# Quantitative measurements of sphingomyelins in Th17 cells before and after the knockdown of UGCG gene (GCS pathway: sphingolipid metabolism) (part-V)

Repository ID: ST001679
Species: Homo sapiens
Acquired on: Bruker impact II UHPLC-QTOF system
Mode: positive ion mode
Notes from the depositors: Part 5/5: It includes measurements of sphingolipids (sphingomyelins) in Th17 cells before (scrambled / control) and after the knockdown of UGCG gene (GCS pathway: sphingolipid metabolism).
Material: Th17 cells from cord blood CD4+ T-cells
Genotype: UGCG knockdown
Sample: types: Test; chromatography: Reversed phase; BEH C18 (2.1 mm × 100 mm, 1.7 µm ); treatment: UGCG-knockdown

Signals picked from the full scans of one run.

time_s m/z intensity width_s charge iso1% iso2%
465 565.398 8.2e2 10 - - -
465 370.257 4.6e3 133 - - -
465 703.540 4.4e3 8 1 53 -
465 687.564 2.0e3 7 - - -
465 691.487 1.2e3 14 - - -
465 635.453 1.2e3 113 - - -
466 906.843 1.4e3 5 1 58 -
466 915.675 1.1e3 5 1 63 -
466 843.702 9.9e2 16 - - -
466 708.507 7.5e2 9 - - -
466 792.696 1.2e3 6 - - -
467 688.597 4.6e3 4 1 46 24
467 287.220 4.4e3 190 - - -
467 809.567 4.3e3 5 1 60 66
467 837.632 2.0e3 11 - - -
467 708.694 9.6e2 4 - - -
467 492.400 8.3e2 59 - - -
467 790.586 1.0e3 9 - - -
467 753.587 7.5e2 4 - - -
467 721.578 7.4e2 5 - - -
468 842.705 1.3e3 12 - - -
468 835.584 1.2e3 8 - - -
468 660.568 8.6e2 3 - - -
468 682.667 7.4e2 3 - - -
468 779.682 1.7e3 4 - - -
468 780.699 1.4e3 5 1 57 -
468 864.639 1.1e3 11 - - -
468 794.719 1.0e3 5 1 52 -
468 679.514 1.0e3 5 - - -
468 577.516 1.0e3 7 - - -
468 837.587 8.8e2 6 - - -
469 795.643 2.6e3 7 1 58 -
469 587.364 7.6e2 26 - - -
469 558.417 7.4e2 13 - - -
470 836.591 8.4e2 10 - - -
470 889.656 8.4e2 9 - - -
470 880.712 4.2e3 4 1 67 26
470 995.323 1.9e3 4 1 72 53
470 1033.530 1.8e3 3 1 56 81
470 994.320 1.6e3 4 - - -
470 607.956 1.1e3 7 2 57 -
470 494.269 1.1e3 3 - - -
470 495.268 9.8e2 3 - - -
471 843.725 2.9e3 6 - - -
471 463.308 2.6e3 4 2 57 -
471 1025.501 2.6e3 4 1 59 46
471 464.307 1.8e3 3 - - -
471 1023.500 1.7e3 4 1 91 -
471 798.563 1.4e3 4 1 54 73
471 628.495 1.3e3 320 - - -
471 838.635 1.2e3 11 - - -
471 689.523 8.7e2 27 - - -
471 1014.535 8.3e2 2 - - -
471 418.047 8.0e2 10 - - -
471 926.751 1.9e3 6 1 68 -
471 754.683 1.1e3 7 1 54 -
471 774.563 7.8e2 4 1 68 -
471 297.239 7.4e2 22 - - -
472 276.195 8.1e2 9 - - -
473 288.056 3.0e3 509 - - -
473 534.530 7.9e2 3 - - -
473 727.526 7.6e2 3 - - -
473 430.178 1.2e3 97 - - -
473 709.512 1.1e3 8 - - -
473 706.505 1.1e3 15 - - -
473 1111.698 8.7e2 11 - - -
473 747.535 7.6e2 3 - - -
474 533.526 2.0e3 6 - - -
474 595.447 1.6e3 5 1 57 56
474 550.553 1.5e3 4 1 47 -
474 878.650 1.2e3 12 - - -
474 258.277 1.0e3 118 - - -
474 725.520 1.0e3 25 1 51 -
474 783.643 7.6e2 7 - - -
475 900.737 3.1e3 6 1 61 24
475 799.617 2.4e3 8 1 60 -
475 652.656 1.3e3 4 1 59 -
475 748.624 1.3e3 7 - - -
475 725.552 8.2e2 12 - - -
475 564.356 7.8e2 17 - - -
475 696.646 7.6e2 5 - - -
475 451.220 7.3e2 10 - - -
475 773.602 4.4e3 6 1 50 26
475 701.602 2.2e3 7 1 68 -
475 704.687 1.1e3 3 - - -
475 741.540 8.6e2 5 - - -
475 524.537 8.4e2 4 - - -
475 699.510 7.8e2 3 - - -
475 826.637 7.7e2 9 - - -
476 691.560 5.5e3 4 1 49 21
476 425.396 3.0e3 4 1 35 -
476 675.586 2.6e3 4 1 47 -
476 877.648 1.7e3 9 - - -
476 757.628 1.4e3 6 - - -
476 856.719 1.3e3 12 - - -
476 509.490 1.2e3 3 - - -
476 1129.305 1.2e3 4 1 99 -
476 368.336 9.1e2 13 - - -
476 228.267 7.8e2 27 - - -
476 717.577 5.2e3 5 1 45 25
476 713.526 5.1e3 120 - - -
476 752.672 2.4e3 6 1 65 -
476 507.511 2.4e3 5 1 36 -
476 705.505 1.4e3 15 - - -
476 778.687 1.4e3 8 - - -
476 1128.304 1.0e3 4 - - -
476 535.505 8.8e2 5 - - -
477 874.723 2.2e3 7 1 61 -
477 696.683 1.4e3 4 1 56 -
477 861.676 8.8e2 13 - - -
477 499.312 7.7e2 6 - - -
477 708.488 7.7e2 12 - - -
477 801.622 7.5e2 8 - - -
477 825.633 1.2e3 9 - - -
477 804.702 9.3e2 9 - - -
477 470.418 9.2e2 98 - - -
477 383.108 7.5e2 44 - - -
478 747.586 3.2e3 6 1 68 28
478 481.495 1.9e3 5 1 39 -
478 726.657 1.8e3 6 1 63 -
478 569.433 1.4e3 8 - - -
478 549.414 1.0e3 64 - - -
478 832.565 1.0e3 11 1 57 -
478 663.530 9.5e2 13 1 68 -
478 854.579 8.6e2 32 - - -
478 257.246 8.6e2 2 - - -
478 917.693 3.9e3 5 1 67 -
478 731.602 2.4e3 172 - - -
478 896.764 2.3e3 5 1 78 29
478 839.405 8.4e2 39 - - -
478 838.405 7.6e2 22 - - -
478 609.462 7.4e2 4 - - -
479 790.584 9.1e2 8 - - -
479 471.205 8.9e2 98 - - -
479 303.287 7.8e2 11 - - -
479 726.691 7.7e2 3 - - -
480 1068.337 9.2e2 3 - - -
480 513.320 8.0e2 5 - - -
480 716.544 7.9e2 18 - - -
480 289.059 7.5e2 11 - - -
480 866.667 2.1e3 8 - - -
480 1069.337 1.3e3 3 1 87 -
480 841.405 1.2e3 39 - - -
480 849.689 1.1e3 10 - - -
480 326.206 9.6e2 51 - - -
480 621.470 8.7e2 6 2 58 -
481 573.485 2.0e3 7 1 46 -
481 845.738 1.7e3 7 1 40 -
481 934.874 1.0e3 6 1 76 -
481 840.406 7.4e2 23 - - -
481 409.199 4.6e3 154 - - -
481 733.536 1.5e3 20 - - -
481 405.348 1.3e3 93 - - -
481 875.700 9.5e2 7 1 69 -
481 857.379 8.1e2 25 - - -
481 419.314 8.0e2 42 - - -
482 865.663 3.5e3 11 - - -
482 547.469 2.6e3 7 1 41 -
482 870.739 1.9e3 13 1 67 -
482 466.250 1.3e3 89 - - -
482 720.523 9.7e2 23 - - -
482 485.298 8.0e2 7 - - -
482 240.965 7.7e2 5 - - -
482 891.670 3.1e3 14 1 58 -
482 844.734 2.8e3 10 - - -
482 863.615 1.5e3 9 1 55 47
482 521.526 1.3e3 8 - - -
482 600.505 1.1e3 6 - - -
482 692.538 8.6e2 5 - - -
483 823.674 2.6e3 8 1 59 -
483 411.197 2.5e3 94 - - -
483 837.599 2.3e3 7 1 52 66
483 875.692 1.0e3 7 1 66 -
483 521.453 9.6e2 6 - - -
483 355.260 7.6e2 14 - - -
483 941.796 7.6e2 4 - - -
483 811.582 4.6e3 5 1 59 64
483 808.729 9.8e2 12 - - -
484 719.520 2.0e3 13 - - -
484 660.662 1.7e3 4 - - -
484 738.546 8.2e2 8 - - -
484 700.655 7.7e2 3 - - -
484 710.698 1.0e3 4 - - -
484 317.302 7.4e2 6 - - -
485 384.103 1.5e3 282 - - -
485 306.226 1.4e3 62 - - -
485 884.751 1.1e3 14 - - -
485 484.381 9.2e2 155 - - -
485 704.511 9.1e2 125 - - -
485 971.724 8.4e2 6 - - -
485 382.273 8.0e2 5 - - -
485 774.652 7.5e2 7 - - -
485 513.142 1.9e3 89 - - -
485 905.679 1.6e3 13 - - -
485 954.781 1.2e3 5 - - -
485 796.734 8.3e2 3 - - -
485 280.160 8.2e2 3 - - -
485 226.104 7.5e2 3 - - -
486 707.547 3.3e3 6 - - -
486 709.546 1.6e3 6 1 45 -
486 349.276 1.5e3 108 - - -
486 604.600 1.0e3 4 - - -
486 705.555 9.9e2 3 - - -
486 275.256 7.9e2 5 - - -
487 906.682 8.6e2 13 - - -
487 708.550 1.5e3 8 - - -
487 623.495 9.4e2 3 - - -
487 609.380 7.4e2 21 - - -
488 494.229 3.2e3 238 - - -
488 769.571 1.1e3 4 - - -
488 483.405 1.1e3 272 - - -
488 733.503 8.6e2 9 - - -
488 879.678 7.5e2 8 - - -
488 928.766 1.2e3 6 - - -
488 724.677 1.1e3 5 - - -
488 563.537 1.0e3 4 - - -
488 728.544 7.7e2 5 - - -
488 628.374 7.7e2 10 - - -
488 855.669 7.3e2 5 - - -
489 746.611 3.8e3 3 1 36 -
489 729.633 2.9e3 5 1 49 -
489 565.351 1.2e3 239 - - -
489 597.484 8.3e2 5 - - -
489 753.556 7.4e2 6 - - -
489 623.478 1.5e3 5 1 47 52
489 578.584 1.4e3 5 1 44 -
489 786.662 9.6e2 6 - - -
489 681.490 8.2e2 17 - - -
490 780.703 3.5e3 7 1 61 -
490 853.663 2.2e3 8 1 56 -
490 561.558 1.6e3 5 1 42 -
490 832.734 1.5e3 9 1 56 -
490 683.596 1.5e3 4 1 60 -
490 1143.357 8.3e2 3 - - -
490 729.539 7.9e2 4 - - -
490 451.221 7.7e2 12 - - -
490 827.648 4.7e3 7 1 56 -
490 705.581 3.0e3 12 1 46 -
490 634.448 2.1e3 506 - - -
490 807.722 1.9e3 8 - - -
490 745.520 1.6e3 4 1 62 68
490 727.542 1.5e3 6 - - -
490 700.624 1.3e3 4 - - -
491 307.031 3.0e3 489 - - -
491 570.454 2.6e3 505 - - -
491 721.555 2.3e3 5 1 54 -
491 600.464 1.7e3 477 - - -
491 759.638 1.7e3 11 - - -
491 679.540 1.6e3 7 1 46 -
491 439.377 1.6e3 5 - - -
491 785.659 1.4e3 10 - - -
491 747.550 1.4e3 16 - - -
491 453.428 1.2e3 5 - - -
491 732.720 1.1e3 3 - - -
491 337.042 8.4e2 31 - - -
491 929.769 8.0e2 5 - - -
491 945.675 8.0e2 6 - - -
491 801.633 5.1e3 7 1 55 -
491 537.521 4.2e3 4 1 39 -
491 903.734 3.0e3 5 1 60 26
491 658.609 2.1e3 5 1 56 -
491 767.401 2.0e3 200 - - -
491 335.043 1.6e3 338 - - -
491 811.674 1.4e3 8 1 57 -
491 552.568 1.4e3 6 - - -
491 616.459 1.2e3 183 - - -
491 784.581 1.1e3 4 - - -
491 846.698 8.8e2 22 - - -
491 385.343 8.6e2 44 - - -
492 775.617 4.2e3 7 1 52 26
492 806.719 3.1e3 8 - - -
492 754.688 2.8e3 7 1 60 -
492 698.662 9.8e2 4 - - -
492 623.452 9.1e2 32 - - -
492 943.674 1.2e3 6 1 76 -
493 724.714 2.6e3 4 1 42 -
493 902.752 1.4e3 5 - - -
493 760.642 1.0e3 17 - - -
493 601.515 3.4e3 8 1 45 -
493 535.541 3.2e3 6 1 43 -
493 573.485 3.0e3 8 1 41 -
493 877.720 2.6e3 6 1 63 -
493 391.335 1.7e3 86 - - -
493 597.463 1.2e3 6 - - -
493 720.549 7.6e2 27 - - -
494 716.544 7.5e2 8 - - -
494 851.705 5.7e3 7 1 55 19
494 547.469 3.6e3 7 1 45 -
494 599.500 2.2e3 9 1 52 -
494 917.661 1.4e3 6 1 85 -
494 733.608 9.6e2 28 - - -
494 896.700 9.0e2 5 - - -
494 446.152 7.4e2 26 - - -
495 509.526 4.4e3 4 1 33 -
495 891.645 2.6e3 7 1 70 71
495 257.246 1.1e3 3 - - -
495 288.217 1.0e3 154 - - -
495 512.148 8.4e2 4 - - -
495 821.600 7.6e2 9 - - -
495 723.562 7.3e2 4 - - -
495 768.398 2.1e3 168 - - -
495 526.552 1.9e3 4 1 41 -
495 625.515 1.3e3 11 1 46 -
495 754.725 8.1e2 2 - - -
496 865.629 4.4e3 6 1 57 66
496 521.453 1.5e3 7 1 38 -
496 761.583 1.2e3 53 - - -
496 733.505 8.0e2 4 - - -
496 515.410 7.6e2 9 - - -
496 839.614 4.6e3 6 1 63 -
496 945.721 1.2e3 12 1 56 -
496 924.793 9.2e2 5 - - -
497 289.037 8.5e2 13 - - -
497 587.363 8.1e2 34 - - -
497 748.541 7.9e2 21 - - -
497 842.619 1.8e3 6 - - -
497 368.423 1.3e3 84 - - -
497 769.401 1.2e3 180 - - -
498 549.557 1.8e3 6 1 36 -
498 694.703 8.9e2 3 - - -
498 764.601 8.5e2 7 - - -
499 523.469 8.4e2 3 - - -
499 547.399 8.0e2 5 - - -
499 609.379 7.7e2 37 - - -
499 551.499 7.5e2 8 - - -
499 412.069 2.1e3 496 - - -
499 969.827 1.3e3 6 1 75 -
499 523.542 8.9e2 6 - - -
499 429.278 8.0e2 13 - - -
499 347.313 7.9e2 25 - - -
500 469.389 1.1e3 132 - - -
500 948.726 9.5e2 5 - - -
500 861.765 8.8e2 14 1 63 -
501 881.694 1.8e3 9 1 71 43
501 738.729 1.3e3 4 1 58 -
501 414.068 1.1e3 155 - - -
501 735.509 9.2e2 6 - - -
501 488.355 1.1e3 154 - - -
502 590.422 2.1e3 505 - - -
502 790.586 1.0e3 35 - - -
502 857.744 9.1e2 5 - - -
502 737.576 1.1e3 7 1 65 -
502 819.788 8.5e2 5 - - -
502 192.885 7.9e2 17 - - -
502 874.730 7.4e2 4 - - -
502 632.631 7.3e2 5 - - -
503 773.640 2.2e3 4 1 64 -
503 860.764 1.7e3 9 - - -
503 855.678 5.4e3 8 1 67 -
503 839.706 1.7e3 7 1 57 -
503 948.739 1.3e3 12 1 62 -
503 660.484 9.3e2 130 - - -
504 834.749 4.3e3 9 1 63 -
504 813.688 2.7e3 8 1 57 -
504 511.144 1.9e3 89 1 28 -
504 757.664 8.6e2 4 1 62 -
505 905.751 4.5e3 6 1 71 24
505 787.665 3.9e3 48 - - -
505 947.732 2.2e3 10 - - -
505 530.169 1.9e3 81 - - -
505 926.804 1.7e3 16 1 67 -
505 589.588 1.3e3 4 - - -
505 606.614 1.1e3 7 - - -
505 747.622 5.0e3 4 1 55 21
505 945.690 2.4e3 6 1 57 69
505 556.438 2.3e3 519 - - -
505 627.532 2.2e3 7 1 45 -
505 658.506 1.7e3 512 - - -
505 651.509 1.2e3 6 - - -
505 565.554 1.2e3 6 - - -
506 731.648 2.6e3 4 1 51 -
506 453.427 2.6e3 4 1 40 -
507 601.515 4.8e3 9 1 46 -
507 263.098 2.5e3 425 - - -
507 788.669 2.3e3 39 1 58 -
507 922.678 1.3e3 6 - - -
507 268.921 8.2e2 45 - - -
507 603.529 2.4e3 8 - - -
508 254.905 5.6e3 430 - - -
508 708.718 1.4e3 4 1 49 -
508 261.100 4.5e3 449 - - -
508 919.675 3.2e3 6 1 81 -
508 752.745 1.7e3 6 1 63 -
509 549.484 1.8e3 8 - - -
509 577.511 1.2e3 11 - - -
510 893.659 5.5e3 6 1 64 68
510 563.572 2.1e3 7 1 39 -
510 528.171 1.8e3 88 - - -
510 268.957 8.4e2 13 - - -
510 226.104 7.7e2 9 - - -
510 870.649 2.4e3 5 - - -
510 214.250 9.9e2 36 - - -
510 856.728 9.2e2 6 - - -
510 889.795 8.4e2 10 1 76 -
511 615.452 9.3e2 9 - - -
511 528.407 1.0e3 165 - - -
511 233.888 8.4e2 46 - - -
511 275.256 7.6e2 12 - - -
512 229.891 3.3e3 429 - - -
512 377.324 1.3e3 131 - - -
